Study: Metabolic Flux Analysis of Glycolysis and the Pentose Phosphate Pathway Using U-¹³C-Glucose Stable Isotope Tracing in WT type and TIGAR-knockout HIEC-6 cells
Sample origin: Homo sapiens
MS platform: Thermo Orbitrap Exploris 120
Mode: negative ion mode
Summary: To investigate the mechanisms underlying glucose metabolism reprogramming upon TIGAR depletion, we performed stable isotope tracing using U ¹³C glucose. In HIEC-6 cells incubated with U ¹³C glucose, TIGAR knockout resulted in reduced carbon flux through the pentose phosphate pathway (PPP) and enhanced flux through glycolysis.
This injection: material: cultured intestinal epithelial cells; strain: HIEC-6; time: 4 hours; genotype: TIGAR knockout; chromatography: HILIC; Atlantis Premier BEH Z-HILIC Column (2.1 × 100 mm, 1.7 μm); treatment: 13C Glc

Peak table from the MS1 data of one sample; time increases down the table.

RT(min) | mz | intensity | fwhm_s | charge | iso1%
0.23 | 165.837 | 6.9e5 | 7 | - | -
0.23 | 114.934 | 5.0e5 | 5 | - | -
0.24 | 73.029 | 2.6e5 | 2 | - | -
0.25 | 168.989 | 5.7e5 | 8 | - | -
0.25 | 135.895 | 4.1e5 | 2 | - | -
0.26 | 118.927 | 2.7e5 | 2 | - | -
0.26 | 73.029 | 2.7e5 | 2 | - | -
0.26 | 136.892 | 1.1e6 | 2 | - | -
0.29 | 92.928 | 2.4e5 | 3 | - | -
0.29 | 119.947 | 4.2e5 | 2 | - | -
0.31 | 94.925 | 1.8e5 | 12 | - | -
0.31 | 146.966 | 5.2e5 | 3 | - | -
0.33 | 135.895 | 4.9e5 | 4 | - | -
0.33 | 142.925 | 4.3e5 | 9 | - | -
0.34 | 407.295 | 5.5e5 | 2 | 1 | 32
0.34 | 409.311 | 5.0e5 | 2 | 1 | 28
0.34 | 190.859 | 2.8e5 | 5 | - | -
0.34 | 433.140 | 1.1e6 | 2 | 1 | 35
0.34 | 443.247 | 6.5e5 | 2 | 1 | 18
0.34 | 165.041 | 4.6e5 | 2 | - | -
0.34 | 555.286 | 4.5e5 | 1 | - | -
0.34 | 602.153 | 4.5e5 | 1 | 1 | 30
0.34 | 132.900 | 4.4e5 | 3 | - | -
0.34 | 144.866 | 4.2e5 | 12 | - | -
0.34 | 161.914 | 3.3e5 | 7 | - | -
0.34 | 293.175 | 3.1e5 | 1 | - | -
0.34 | 661.439 | 2.9e5 | 2 | - | -
0.34 | 655.422 | 2.6e5 | 2 | 1 | 43
0.34 | 407.248 | 2.5e5 | 2 | - | -
0.34 | 165.837 | 1.4e6 | 2 | - | -
0.34 | 343.170 | 1.2e6 | 2 | 1 | 28
0.34 | 573.208 | 9.7e5 | 2 | 1 | 33
0.34 | 585.208 | 7.1e5 | 2 | 1 | 34
0.34 | 118.927 | 5.9e5 | 3 | - | -
0.34 | 393.278 | 4.2e5 | 2 | - | -
0.34 | 91.022 | 4.0e5 | 2 | - | -
0.34 | 242.176 | 3.6e5 | 2 | - | -
0.34 | 567.286 | 3.5e5 | 2 | - | -
0.34 | 191.984 | 3.4e5 | 8 | - | -
0.34 | 137.892 | 3.3e5 | 2 | - | -
0.34 | 614.153 | 2.8e5 | 1 | - | -
0.34 | 557.152 | 2.8e5 | 1 | - | -
0.34 | 529.120 | 2.7e5 | 2 | - | -
0.34 | 149.010 | 2.5e5 | 1 | - | -
0.34 | 662.442 | 2.0e5 | 1 | - | -
0.34 | 192.856 | 2.0e5 | 6 | - | -
0.34 | 543.296 | 1.9e5 | 1 | - | -
0.35 | 163.840 | 1.7e6 | 2 | - | -
0.35 | 135.895 | 1.2e6 | 3 | - | -
0.35 | 860.534 | 1.1e6 | 2 | 1 | 64
0.35 | 839.487 | 9.9e5 | 3 | 1 | 46
0.35 | 114.934 | 8.3e5 | 6 | - | -
0.35 | 482.226 | 7.8e5 | 1 | - | -
0.35 | 848.535 | 7.4e5 | 2 | 1 | 57
0.35 | 434.266 | 5.8e5 | 2 | 1 | 32
0.35 | 167.834 | 5.4e5 | 2 | - | -
0.35 | 219.175 | 3.9e5 | 3 | - | -
0.35 | 453.197 | 3.2e5 | 2 | - | -
0.35 | 381.247 | 2.7e5 | 2 | - | -
0.35 | 433.215 | 2.5e5 | 3 | - | -
0.35 | 874.445 | 2.3e5 | 1 | 1 | 43
0.35 | 465.304 | 2.3e5 | 2 | - | -
0.35 | 570.260 | 2.2e5 | 1 | 1 | 34
0.35 | 534.263 | 2.2e5 | 2 | - | -
0.35 | 96.168 | 1.9e5 | 2 | - | -
0.35 | 947.505 | 1.8e5 | 1 | - | -
0.35 | 862.445 | 1.7e5 | 1 | - | -
0.35 | 225.008 | 1.6e5 | 2 | - | -
0.35 | 819.518 | 1.5e6 | 3 | 1 | 59
0.35 | 841.503 | 1.2e6 | 3 | 1 | 56
0.35 | 205.160 | 1.2e6 | 2 | 1 | 17
0.35 | 250.145 | 1.0e6 | 2 | 1 | 19
0.35 | 454.195 | 1.0e6 | 2 | - | -
0.35 | 301.166 | 1.0e6 | 2 | - | -
0.35 | 277.166 | 9.6e5 | 2 | - | -
0.35 | 427.200 | 8.6e5 | 2 | - | -
0.35 | 233.155 | 8.1e5 | 3 | 1 | 26
0.35 | 365.342 | 5.7e5 | 2 | 1 | 27
0.35 | 404.150 | 5.6e5 | 2 | 1 | 33
0.35 | 817.502 | 4.9e5 | 3 | - | -
0.35 | 367.231 | 3.0e5 | 2 | - | -
0.35 | 367.358 | 2.9e5 | 2 | - | -
0.35 | 507.288 | 2.8e5 | 2 | - | -
0.35 | 449.136 | 2.5e5 | 2 | - | -
0.35 | 412.219 | 2.4e5 | 2 | - | -
0.35 | 539.118 | 2.3e5 | 1 | - | -
0.35 | 421.226 | 2.2e5 | 2 | - | -
0.36 | 410.222 | 6.0e5 | 3 | - | -
0.36 | 413.197 | 4.8e5 | 3 | - | -
0.36 | 353.216 | 4.2e5 | 2 | - | -
0.36 | 449.174 | 3.8e5 | 1 | - | -
0.36 | 513.122 | 3.6e5 | 2 | - | -
0.36 | 793.502 | 3.5e5 | 4 | 1 | 80
0.36 | 321.211 | 3.4e5 | 1 | - | -
0.36 | 297.047 | 3.0e5 | 4 | - | -
0.36 | 965.427 | 2.4e5 | 1 | 1 | 54
0.36 | 101.061 | 1.7e5 | 4 | - | -
0.36 | 395.262 | 1.6e5 | 2 | - | -
0.36 | 211.134 | 9.3e5 | 2 | - | -
0.36 | 337.311 | 9.0e5 | 2 | 1 | 26
0.36 | 641.572 | 5.1e5 | 2 | 1 | 38
0.36 | 460.224 | 4.6e5 | 2 | - | -
0.36 | 355.264 | 4.4e5 | 2 | - | -
0.36 | 465.289 | 4.2e5 | 2 | - | -
0.36 | 224.032 | 4.2e5 | 5 | - | -
0.36 | 459.226 | 4.1e5 | 2 | - | -
0.36 | 656.501 | 3.4e5 | 2 | - | -
0.36 | 791.486 | 3.3e5 | 2 | 1 | 38
0.36 | 70.816 | 2.7e5 | 2 | - | -
0.36 | 357.280 | 2.4e5 | 2 | - | -
0.37 | 224.028 | 9.2e5 | 5 | - | -
0.37 | 658.517 | 7.1e5 | 2 | 1 | 48
0.37 | 295.264 | 6.5e5 | 3 | - | -
0.37 | 221.155 | 5.3e5 | 3 | - | -
0.37 | 697.468 | 5.2e5 | 2 | - | -
0.37 | 297.280 | 5.2e5 | 3 | - | -
0.37 | 73.030 | 4.4e5 | 39 | - | -
0.37 | 383.189 | 3.8e5 | 3 | - | -
0.37 | 299.318 | 3.6e5 | 1 | - | -
0.37 | 167.144 | 3.0e5 | 1 | - | -
0.37 | 815.487 | 2.8e5 | 2 | - | -
0.37 | 333.280 | 2.7e5 | 3 | - | -
0.37 | 381.232 | 2.4e5 | 3 | - | -
0.37 | 407.187 | 2.3e5 | 2 | - | -
0.37 | 589.518 | 2.1e5 | 2 | - | -
0.37 | 613.541 | 1.3e6 | 2 | 1 | 41
0.37 | 239.060 | 1.2e6 | 5 | - | -
0.37 | 299.309 | 9.5e5 | 3 | - | -
0.37 | 307.264 | 9.1e5 | 3 | - | -
0.37 | 302.221 | 7.8e5 | 3 | - | -
0.37 | 892.607 | 7.3e5 | 2 | 1 | 51
0.37 | 890.591 | 6.7e5 | 4 | 1 | 52
0.37 | 850.596 | 4.9e5 | 3 | 1 | 42
0.37 | 381.241 | 4.2e5 | 2 | - | -
0.37 | 852.611 | 4.0e5 | 3 | 1 | 48
0.37 | 475.224 | 4.0e5 | 2 | - | -
0.37 | 313.175 | 3.2e5 | 3 | - | -
0.37 | 70.816 | 3.2e5 | 2 | - | -
0.37 | 818.506 | 3.0e5 | 2 | - | -
0.37 | 373.045 | 2.7e5 | 2 | - | -
0.38 | 297.302 | 1.3e6 | 2 | 1 | 22
0.38 | 363.252 | 1.2e6 | 3 | - | -
0.38 | 295.296 | 1.1e6 | 2 | - | -
0.38 | 585.510 | 1.0e6 | 3 | 1 | 53
0.38 | 309.174 | 9.9e5 | 2 | - | -
0.38 | 669.437 | 9.0e5 | 2 | 1 | 35
0.38 | 341.270 | 7.7e5 | 3 | - | -
0.38 | 331.264 | 7.6e5 | 2 | - | -
0.38 | 630.485 | 7.1e5 | 2 | 1 | 55
0.38 | 353.200 | 6.4e5 | 3 | - | -
0.38 | 561.486 | 5.7e5 | 3 | 1 | 49
0.38 | 225.025 | 5.0e5 | 7 | - | -
0.38 | 839.563 | 4.9e5 | 4 | - | -
0.38 | 364.255 | 4.9e5 | 2 | - | -
0.38 | 353.210 | 4.5e5 | 4 | - | -
0.38 | 223.134 | 4.2e5 | 2 | - | -
0.38 | 298.130 | 3.3e5 | 16 | - | -
0.38 | 240.059 | 3.1e5 | 4 | - | -
0.38 | 239.129 | 2.3e5 | 1 | - | -
0.38 | 183.012 | 2.2e5 | 2 | - | -
0.38 | 158.941 | 2.1e5 | 1 | - | -
0.38 | 160.938 | 2.0e5 | 2 | - | -
0.38 | 353.306 | 1.9e5 | 2 | - | -
0.38 | 292.228 | 1.7e5 | 3 | - | -
0.38 | 864.576 | 1.3e6 | 4 | 1 | 60
0.38 | 450.359 | 9.8e5 | 2 | 1 | 33
0.38 | 289.087 | 7.2e5 | 2 | - | -
0.38 | 157.024 | 6.0e5 | 1 | - | -
0.38 | 431.195 | 5.6e5 | 3 | - | -
0.38 | 432.192 | 5.6e5 | 4 | - | -
0.38 | 815.563 | 4.6e5 | 4 | - | -
0.38 | 397.227 | 3.4e5 | 3 | - | -
0.38 | 409.236 | 3.3e5 | 2 | - | -
0.38 | 461.294 | 2.5e5 | 5 | - | -
0.38 | 805.578 | 2.2e5 | 4 | - | -
0.38 | 335.296 | 2.0e5 | 2 | - | -
0.38 | 489.213 | 1.9e5 | 3 | - | -
0.38 | 268.277 | 1.8e5 | 3 | - | -
0.38 | 254.957 | 1.7e5 | 2 | - | -
0.39 | 249.150 | 1.4e6 | 2 | - | -
0.39 | 269.280 | 1.2e6 | 3 | 1 | 21
0.39 | 267.264 | 1.1e6 | 3 | 1 | 18
0.39 | 533.455 | 1.0e6 | 2 | - | -
0.39 | 842.592 | 9.6e5 | 4 | 1 | 63
0.39 | 184.984 | 7.4e5 | 2 | - | -
0.39 | 830.592 | 6.0e5 | 3 | 1 | 47
0.39 | 395.244 | 5.8e5 | 3 | - | -
0.39 | 267.273 | 5.6e5 | 3 | - | -
0.39 | 723.516 | 3.9e5 | 4 | - | -
0.39 | 824.581 | 3.9e5 | 4 | - | -
0.39 | 559.470 | 3.7e5 | 2 | - | -
0.39 | 312.254 | 2.9e5 | 2 | - | -
0.39 | 171.103 | 2.8e5 | 4 | - | -
0.39 | 187.098 | 2.2e5 | 2 | - | -
0.39 | 210.158 | 2.2e5 | 6 | - | -
0.39 | 441.253 | 2.1e5 | 2 | - | -
0.39 | 433.190 | 2.0e5 | 3 | - | -
0.39 | 291.233 | 1.9e5 | 2 | - | -
0.39 | 278.221 | 1.9e5 | 2 | - | -
0.39 | 201.071 | 1.5e6 | 3 | 1 | 18
